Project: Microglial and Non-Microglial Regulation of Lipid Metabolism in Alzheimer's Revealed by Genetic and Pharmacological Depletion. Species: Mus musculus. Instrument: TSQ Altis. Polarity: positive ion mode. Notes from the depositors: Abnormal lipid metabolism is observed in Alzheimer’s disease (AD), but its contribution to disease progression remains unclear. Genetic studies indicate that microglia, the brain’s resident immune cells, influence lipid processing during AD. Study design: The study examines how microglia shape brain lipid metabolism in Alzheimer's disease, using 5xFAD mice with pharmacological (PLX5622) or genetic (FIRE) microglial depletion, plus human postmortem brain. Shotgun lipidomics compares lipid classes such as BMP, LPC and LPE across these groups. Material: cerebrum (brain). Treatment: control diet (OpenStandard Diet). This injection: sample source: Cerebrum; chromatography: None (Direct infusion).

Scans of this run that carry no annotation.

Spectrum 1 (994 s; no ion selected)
431.361|13 432.175|100 433.263|23 434.378|11 443.905|11 445.190|12 448.133|26 458.420|13 460.309|17 461.165|7 470.202|24 471.539|7 472.303|12 473.402|16 480.007|8 486.245|19 487.294|6 488.143|22 489.207|11 493.243|5 497.500|6 508.298|9 509.252|8 515.500|7 531.233|10 532.174|48 534.478|8 549.751|15

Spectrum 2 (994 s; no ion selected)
410.418|10 431.217|6 432.169|100 433.285|6 444.504|15 445.334|7 446.178|6 452.834|10 464.038|5 470.205|18 472.470|9 473.718|9 486.258|26 487.281|16 488.260|32 489.212|8 497.333|5 508.174|24 509.333|5 511.024|5 515.269|8 530.761|6 532.315|26 533.285|13 536.387|5 537.425|6 544.441|10 566.667|6

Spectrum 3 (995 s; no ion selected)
431.294|12 432.272|100 433.114|17 434.359|5 439.584|6 440.500|5 444.352|5 446.503|7 448.262|8 457.913|19 459.001|4 460.381|26 470.377|10 472.268|16 486.148|36 487.413|10 488.323|38 489.377|15 504.316|7 508.296|15 509.435|9 519.537|7 524.583|7 532.276|48 533.334|14 565.917|6 580.501|6 597.750|5

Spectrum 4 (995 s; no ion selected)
411.417|6 422.417|3 431.087|8 432.182|100 433.204|13 444.321|16 458.178|16 459.782|19 464.084|5 465.407|7 470.297|16 471.166|8 472.299|14 474.347|4 486.297|20 487.220|7 488.254|42 489.376|5 504.001|3 504.524|6 508.429|16 509.086|4 514.250|4 519.335|5 532.152|27 533.260|15 541.751|6 584.261|6

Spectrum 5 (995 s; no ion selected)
402.167|6 431.446|5 432.179|100 433.083|12 433.943|7 435.168|11 444.340|11 458.388|14 460.409|19 461.250|5 465.584|12 470.366|11 472.324|15 473.143|6 476.168|6 481.167|8 486.267|42 487.302|19 488.320|22 489.336|10 491.256|5 508.243|18 514.196|9 532.135|28 533.035|11 535.441|12 536.393|7 553.335|5

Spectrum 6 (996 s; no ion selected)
406.250|6 420.167|4 431.168|7 432.240|100 443.325|7 444.214|9 446.217|11 448.167|6 460.267|14 469.327|14 470.337|10 486.149|26 487.380|13 488.320|17 489.403|6 508.329|24 509.301|8 514.280|8 532.246|45 533.289|12 536.274|12 547.500|5 553.333|10 562.395|5 574.583|8 580.335|14 581.585|6 591.585|4

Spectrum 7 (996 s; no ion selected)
431.275|5 432.173|100 433.232|15 440.500|7 444.550|19 457.333|5 458.235|4 459.294|6 460.159|10 470.292|11 471.350|4 472.258|28 485.250|5 486.144|53 487.421|9 488.249|33 489.374|6 490.565|4 508.259|19 509.251|6 515.274|3 525.333|7 532.240|50 533.342|15 534.083|4 536.042|5 546.835|22 585.335|6

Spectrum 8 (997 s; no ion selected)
406.187|6 431.026|11 432.145|100 433.154|17 444.305|20 448.405|4 449.036|5 458.161|7 459.277|5 460.177|15 463.427|4 470.200|10 472.322|26 473.480|5 484.572|6 486.236|12 487.251|9 488.256|30 491.735|5 495.376|5 503.083|4 507.277|4 508.240|22 532.242|36 533.285|6 536.271|9 557.953|16 580.714|6

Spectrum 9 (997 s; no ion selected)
419.389|11 425.855|6 431.149|14 432.187|100 433.368|24 444.143|6 445.169|3 448.710|4 458.056|5 460.235|7 461.500|4 463.083|6 470.183|16 471.171|5 472.188|17 486.014|20 486.535|5 488.354|17 489.144|11 508.328|17 510.298|4 516.361|5 526.251|5 532.287|28 533.167|6 534.112|12 536.583|3 554.668|4

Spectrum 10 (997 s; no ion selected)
413.920|7 421.667|8 430.469|6 431.298|11 432.267|100 433.277|13 444.270|10 446.252|6 458.012|10 459.306|6 460.206|9 470.330|11 471.147|6 472.356|12 478.210|10 486.244|31 487.419|14 488.322|27 508.304|14 509.518|6 514.432|5 531.149|16 532.186|40 533.287|14 534.235|7 536.091|12 549.387|10 554.113|7

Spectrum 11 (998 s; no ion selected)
406.056|8 409.167|5 431.331|14 432.322|100 433.349|15 444.362|6 447.733|12 453.084|5 458.332|12 460.217|14 461.522|11 470.272|22 471.357|7 472.441|13 473.368|5 473.917|4 486.344|26 488.205|16 501.167|5 506.105|5 507.359|4 508.498|18 514.298|19 526.917|6 532.274|44 533.350|19 537.425|7 541.418|10

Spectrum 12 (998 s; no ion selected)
416.167|4 420.157|6 431.190|15 432.173|100 433.141|21 437.087|4 441.335|3 444.343|15 448.292|5 458.331|12 460.410|6 470.297|14 471.360|13 472.265|22 473.198|4 481.000|5 485.210|6 486.394|21 487.296|5 488.201|24 489.236|4 500.917|3 508.156|11 509.254|3 532.256|40 533.193|14 536.334|5 597.752|4
